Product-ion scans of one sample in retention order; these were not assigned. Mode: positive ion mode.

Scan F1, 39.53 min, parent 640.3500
peak_mz    Rel. Int.
---------------------
388.339    55
433.198    98
434.268    167
582.412    33
583.366    182
584.313    462
621.476    40
622.590    445
623.469    999

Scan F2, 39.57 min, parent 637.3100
peak_mz    Rel. Int.
---------------------
353.191    65
393.090    73
525.185    199
581.248    999
637.304    366

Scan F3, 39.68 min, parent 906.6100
peak_mz    Rel. Int.
---------------------
255.246    60
309.146    53
429.097    193
429.845    75
449.353    87
504.377    98
525.371    98
531.592    76
603.702    117
604.732    124
605.702    323
607.678    55
616.434    40
621.680    311
622.429    405
623.598    999
627.526    116
635.866    68
663.983    269
690.314    114
727.475    85
776.601    76
834.672    108
861.687    136
871.440    120
876.461    103
889.107    404
889.981    129

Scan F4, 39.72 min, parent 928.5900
peak_mz    Rel. Int.
---------------------
228.058    140
308.056    150
552.354    270
591.469    261
630.012    203
631.615    177
643.381    223
644.622    195
645.528    677
669.616    254
672.711    518
698.230    249
721.628    294
774.543    219
806.797    259
814.641    146
821.273    391
838.715    171
843.948    346
854.531    282
866.822    231
868.714    150
882.965    165
905.891    287
910.621    999
912.060    216
915.214    230
917.214    249

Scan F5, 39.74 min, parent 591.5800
peak_mz    Rel. Int.
---------------------
237.178    132
255.207    77
265.293    90
269.236    62
291.360    54
295.682    66
306.333    337
307.267    999
308.271    553
309.191    109
327.354    72
340.281    71
396.912    127
449.355    112
450.350    176
473.548    86
503.363    71
513.469    76
519.837    71
531.408    217
532.472    79
535.537    204
536.423    135
555.792    102
573.531    785
574.535    477
575.447    82
582.430    144

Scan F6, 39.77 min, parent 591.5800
peak_mz    Rel. Int.
---------------------
273.278    75
283.218    199
306.333    328
307.278    999
308.355    624
309.286    282
310.326    171
313.353    153
327.386    174
345.342    85
379.286    66
392.183    118
449.474    210
459.455    67
479.304    86
507.439    76
529.588    77
531.491    336
534.455    68
535.442    329
536.343    126
547.122    94
555.434    70
556.525    161
561.414    75
573.527    774
574.420    539
582.746    159

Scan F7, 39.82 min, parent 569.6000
peak_mz    Rel. Int.
---------------------
284.326    512
285.330    999
286.327    520

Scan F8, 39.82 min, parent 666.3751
peak_mz    Rel. Int.
---------------------
223.054    32
271.208    72
279.117    89
335.181    110
433.159    47
453.128    62
509.191    375
565.254    159
621.317    999

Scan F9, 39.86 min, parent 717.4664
peak_mz    Rel. Int.
---------------------
191.130    122
410.203    46
532.285    79
576.606    57
644.357    330
699.843    248
700.485    999

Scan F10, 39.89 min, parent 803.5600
peak_mz    Rel. Int.
---------------------
203.164    83
204.142    105
205.107    40
219.059    999
220.072    845
221.190    246
357.669    37
505.284    32
617.804    37
729.694    53
730.522    137
750.563    39
784.520    48
785.583    226
786.577    472

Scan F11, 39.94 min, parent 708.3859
peak_mz    Rel. Int.
---------------------
184.094    52
291.320    50
425.223    37
607.545    41
621.392    999
648.349    36
663.473    668
667.386    180
690.451    110
691.504    92

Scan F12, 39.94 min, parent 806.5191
peak_mz    Rel. Int.
---------------------
152.008    65
184.075    188
219.177    42
241.159    45
370.178    206
535.478    16
588.347    159
806.516    999

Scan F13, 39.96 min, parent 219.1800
peak_mz    Rel. Int.
---------------------
95.050     53
105.046    56
141.002    287
203.145    47
219.177    999

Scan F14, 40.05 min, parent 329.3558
peak_mz    Rel. Int.
---------------------
98.985     999
116.969    88
195.038    181
268.266    164
329.360    30

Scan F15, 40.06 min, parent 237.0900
peak_mz    Rel. Int.
---------------------
116.969    693
134.980    117
152.991    33
195.038    999

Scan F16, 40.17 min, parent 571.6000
peak_mz    Rel. Int.
---------------------
191.163    34
286.322    999
288.308    242
292.337    33
355.278    55
436.861    72
508.580    39
515.354    151
527.360    35
553.392    193
554.478    82
555.245    76
562.928    92

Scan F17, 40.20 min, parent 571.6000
peak_mz    Rel. Int.
---------------------
284.243    177
285.273    689
286.314    999
287.239    766
288.295    342
302.265    37
303.264    37
377.873    34
441.216    33
508.524    74
515.284    214
516.479    43
536.583    30
541.113    55
553.495    162
554.486    56
562.809    120
563.531    70

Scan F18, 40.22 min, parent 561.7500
peak_mz    Rel. Int.
---------------------
209.222    35
245.232    43
280.261    48
296.202    38
325.246    85
336.216    35
337.237    32
360.369    31
404.158    56
407.260    32
420.800    78
453.225    37
474.493    35
488.468    44
494.508    32
501.387    35
502.253    44
505.660    80
509.744    38
516.769    86
518.587    35
526.607    386
527.410    66
539.330    43
543.555    436
544.557    999
545.409    111
553.067    31

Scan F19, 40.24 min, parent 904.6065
peak_mz    Rel. Int.
---------------------
313.227    37
449.370    44
565.638    62
575.543    95
577.495    63
603.769    227
604.644    32
605.660    176
621.396    999
676.588    46
845.572    36
870.507    68
886.655    40
887.922    204

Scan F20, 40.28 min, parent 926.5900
peak_mz    Rel. Int.
---------------------
238.178    167
287.217    84
493.956    231
495.370    187
514.287    90
551.966    252
601.634    209
623.523    125
629.612    68
643.580    999
653.514    168
665.548    185
670.039    145
740.004    160
749.794    114
807.060    361
814.796    212
830.502    89
851.465    306
854.291    179
869.557    95
882.477    207
890.570    78
898.561    142
908.552    718
909.233    241
910.014    238
912.386    106

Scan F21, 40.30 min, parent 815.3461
peak_mz    Rel. Int.
---------------------
116.969    392
125.001    51
159.978    31
184.075    999
185.078    50
195.038    656
706.734    32

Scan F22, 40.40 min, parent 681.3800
peak_mz    Rel. Int.
---------------------
195.140    94
210.988    92
293.108    95
397.249    728
398.347    999
498.774    150
538.893    128
539.968    126
547.107    137
572.616    182
586.459    104
609.870    114
611.117    106
616.589    94
619.593    101
621.788    502
622.503    985
623.542    330
625.511    112
627.044    115
628.500    109
636.588    119
645.529    115
654.782    130
663.417    227
664.377    439
672.102    74
673.251    132

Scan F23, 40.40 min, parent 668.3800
peak_mz    Rel. Int.
---------------------
311.297    132
335.181    34
336.185    47
384.185    70
385.187    41
385.241    168
510.193    106
511.196    176
566.257    62
567.259    154
622.320    117
623.323    999

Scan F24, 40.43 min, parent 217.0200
peak_mz    Rel. Int.
---------------------
91.022     23
91.897     16
98.977     34
111.046    78
129.069    19
147.116    23
155.072    220
161.097    25
161.134    29
173.083    100
177.199    19
189.068    23
190.891    23
199.103    15
199.114    17
200.093    18
217.020    999

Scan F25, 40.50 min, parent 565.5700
peak_mz    Rel. Int.
---------------------
215.161    33
271.257    93
279.152    43
282.266    498
284.284    300
299.326    32
335.283    140
453.253    73
509.209    999
510.012    56
547.599    33

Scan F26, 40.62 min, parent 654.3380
peak_mz    Rel. Int.
---------------------
102.048    48
108.043    52
169.827    54
175.939    48
204.017    51
209.118    53
223.182    49
311.297    999
314.382    49
409.067    78
411.209    48
464.751    57
542.166    291
575.938    52
581.237    81
597.228    60
598.229    604
637.300    66
639.827    46

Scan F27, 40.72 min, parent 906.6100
peak_mz    Rel. Int.
---------------------
341.012    120
355.202    164
429.183    204
431.384    116
546.717    136
597.086    143
607.867    157
612.296    118
622.812    185
623.605    999
624.602    754
625.712    109
626.628    124
635.713    271
636.593    119
668.794    140
712.663    307
773.392    147
802.833    139
806.717    339
821.418    343
822.535    114
824.638    158
848.380    202
861.071    108
879.440    193
888.344    682
889.892    615

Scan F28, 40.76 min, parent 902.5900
peak_mz    Rel. Int.
---------------------
241.293    44
283.347    40
521.663    60
575.453    37
601.679    65
603.565    999
604.721    39
605.596    64
620.708    34
624.326    34
717.337    55
744.905    58
785.645    90
818.117    79
825.639    35
844.702    43
861.306    82
872.261    63
884.424    100
885.665    287

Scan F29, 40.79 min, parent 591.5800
peak_mz    Rel. Int.
---------------------
163.164    83
213.209    72
255.291    246
282.300    280
307.320    245
308.294    216
309.276    85
310.310    679
313.300    112
327.390    134
383.387    78
385.283    81
403.371    106
423.387    100
449.310    183
491.544    82
507.325    154
519.873    138
528.625    105
530.741    130
531.410    190
533.120    198
535.565    93
547.310    90
556.445    148
573.522    999
574.415    646
582.775    99

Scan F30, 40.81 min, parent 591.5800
peak_mz    Rel. Int.
---------------------
177.182    125
211.217    175
237.237    167
255.250    241
265.288    288
279.339    153
282.318    808
308.078    207
309.309    160
310.328    861
328.920    127
395.322    139
398.187    139
415.436    122
459.171    163
494.030    173
503.221    139
507.336    155
531.295    514
535.490    267
536.450    261
547.499    208
556.091    212
557.474    139
561.413    167
573.687    999
574.611    873
580.475    159

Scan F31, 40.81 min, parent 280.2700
peak_mz    Rel. Int.
---------------------
95.087     53
97.102     29
100.077    22
109.102    58
114.093    37
121.102    31
123.118    50
128.108    45
133.103    25
135.118    29
137.134    34
142.124    39
147.118    19
149.134    39
151.150    38
156.140    31
161.134    27
163.150    37
165.166    46
170.156    34
175.150    24
179.181    40
184.172    32
198.187    26
221.229    23
245.229    327
263.240    522
280.266    999

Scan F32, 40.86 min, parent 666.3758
peak_mz    Rel. Int.
---------------------
223.054    34
271.208    76
279.117    92
335.180    105
433.158    45
453.127    69
509.190    376
565.253    162
621.316    999

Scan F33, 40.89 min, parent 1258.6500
peak_mz    Rel. Int.
---------------------
648.643    850
661.151    278
762.721    675
779.319    225
1174.016   348
1195.273   175
1222.542   212
1242.205   435
1249.627   999

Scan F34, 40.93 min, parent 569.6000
peak_mz    Rel. Int.
---------------------
284.274    418
285.287    999
308.185    36
441.362    42
457.387    55
481.417    35
506.473    42
512.453    45
513.250    505
514.220    60
524.487    103
531.648    36
533.521    33
551.429    126
552.512    164
553.459    47
555.207    30
560.707    33
561.428    64

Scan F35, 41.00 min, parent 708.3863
peak_mz    Rel. Int.
---------------------
607.361    37
621.363    999
663.457    797
664.092    53
667.276    239
690.541    33
691.470    32

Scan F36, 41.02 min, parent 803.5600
peak_mz    Rel. Int.
---------------------
203.131    69
204.200    74
219.118    999
220.119    790
221.141    239
269.251    35
291.077    94
497.521    48
505.518    42
519.168    64
561.078    65
562.333    65
574.634    58
590.477    61
674.430    36
688.608    37
713.679    64
718.226    67
719.145    58
727.133    41
730.618    129
744.540    33
745.607    53
785.452    172
786.456    619

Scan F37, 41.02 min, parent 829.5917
peak_mz    Rel. Int.
---------------------
100.039    39
122.880    41
132.131    35
144.862    40
155.976    35
156.856    42
164.085    38
203.119    41
219.176    999
262.810    51
285.852    39
288.146    35
311.296    39
338.064    41
429.131    36
449.387    34
498.846    41
553.036    36
645.458    53
692.023    45

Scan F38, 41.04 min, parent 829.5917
peak_mz    Rel. Int.
---------------------
219.131    999
448.119    47
545.650    139
550.592    65
551.674    67
561.571    42
572.675    167
573.573    256
574.633    107
575.541    101
587.682    63
600.650    64
635.289    47
685.293    50
744.219    126
744.914    61
754.495    57
756.641    45
766.673    47
767.760    51
768.703    65
769.691    109
770.545    52
785.022    99
786.713    139
811.831    145
812.699    72
820.353    122

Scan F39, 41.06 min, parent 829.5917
peak_mz    Rel. Int.
---------------------
188.036    53
203.020    73
219.123    999
311.244    60
358.864    51
388.299    49
525.426    63
537.914    59
538.517    85
545.409    78
559.760    42
571.922    154
572.589    139
573.646    209
574.567    85
600.708    68
601.652    42
616.858    71
660.913    43
662.319    42
725.946    52
744.665    51
770.716    84
772.399    56
800.570    48
811.195    50
811.979    58
812.650    147

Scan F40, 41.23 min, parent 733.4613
peak_mz    Rel. Int.
---------------------
175.109    63
184.116    999
185.099    72
254.899    61
406.435    59
427.150    115
430.215    88
450.213    115
476.380    84
522.346    69
539.459    72
566.187    73
571.609    91
592.751    62
599.262    62
604.365    422
648.850    144
650.428    92
651.780    91
660.489    122
665.349    66
689.068    145
692.165    84
698.543    200
713.178    91
715.494    288
716.508    550
733.472    565

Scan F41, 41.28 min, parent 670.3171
peak_mz    Rel. Int.
---------------------
624.493    130
625.387    404
652.414    51
653.373    999

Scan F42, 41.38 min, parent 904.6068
peak_mz    Rel. Int.
---------------------
227.197    50
577.890    31
581.741    30
603.456    33
605.637    131
621.348    70
622.609    87
623.594    115
624.655    92
649.735    40
667.612    34
694.561    49
701.859    43
737.890    60
746.615    30
788.360    50
808.619    63
822.379    32
843.762    44
886.771    83
887.801    999
896.287    109

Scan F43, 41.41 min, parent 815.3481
peak_mz    Rel. Int.
---------------------
116.969    253
117.056    575
118.059    31
133.087    42
161.083    40
184.075    184
195.038    698
309.279    41
311.297    999
312.301    233

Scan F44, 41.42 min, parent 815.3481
peak_mz    Rel. Int.
---------------------
194.977    999
309.352    35
311.277    551
559.557    31
797.292    104
798.546    37

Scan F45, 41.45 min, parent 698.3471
peak_mz    Rel. Int.
---------------------
133.088    44
135.082    88
149.096    40
163.151    30
191.145    267
311.298    999
329.100    60
409.067    57
541.163    187
597.225    266
653.295    44

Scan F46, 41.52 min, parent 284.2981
peak_mz    Rel. Int.
---------------------
93.008     32
102.116    398
121.138    48
124.105    53
125.106    58
135.138    69
142.092    81
164.191    45
165.849    70
200.172    60
205.178    100
209.215    84
211.014    44
220.198    84
223.109    78
225.776    46
242.266    192
247.264    62
251.181    88
266.283    910
267.314    999

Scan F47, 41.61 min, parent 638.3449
peak_mz    Rel. Int.
---------------------
337.028    44
393.091    93
394.093    52
525.185    63
526.188    272
581.248    142
582.253    999

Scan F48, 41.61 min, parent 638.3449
peak_mz    Rel. Int.
---------------------
581.384    176
582.324    999
621.392    841

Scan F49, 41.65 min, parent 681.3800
peak_mz    Rel. Int.
---------------------
185.162    47
194.995    72
199.010    69
348.203    39
356.305    40
372.301    61
391.350    65
393.213    41
401.207    34
508.582    53
519.528    35
531.934    89
595.968    95
596.595    64
607.424    36
617.045    57
621.710    157
622.363    999
627.041    34
636.366    922
637.404    40
638.124    68
639.507    44
645.862    69
655.062    35
663.459    58
664.761    63
672.059    41

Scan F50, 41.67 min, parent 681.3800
peak_mz    Rel. Int.
---------------------
195.121    57
435.391    36
566.465    38
579.780    31
608.484    32
616.532    37
621.488    160
622.427    999
635.790    51
636.425    530
645.395    81
646.508    89
650.245    40
663.294    55
664.232    39
672.849    196

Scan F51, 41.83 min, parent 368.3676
peak_mz    Rel. Int.
---------------------
149.129    123
176.041    96
186.073    68
189.182    150
191.079    126
213.852    68
226.203    62
234.141    105
249.261    53
256.313    133
281.180    89
283.146    85
287.213    64
293.205    87
294.255    54
297.197    574
310.293    65
311.230    53
312.318    64
313.199    65
315.157    82
324.392    143
326.965    781
332.390    177
333.262    150
350.306    999
351.274    668
352.186    133

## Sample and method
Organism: Mus musculus
Mass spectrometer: LTQ Orbitrap Velos
Preparation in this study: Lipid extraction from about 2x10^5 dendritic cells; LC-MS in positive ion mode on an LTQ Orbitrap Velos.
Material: dendritic cells
Method: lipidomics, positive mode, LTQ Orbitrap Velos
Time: 8 h
Treatment: mock inoculum
Project: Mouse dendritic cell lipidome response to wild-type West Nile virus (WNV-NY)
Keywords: omics, proteomics, West Nile virus
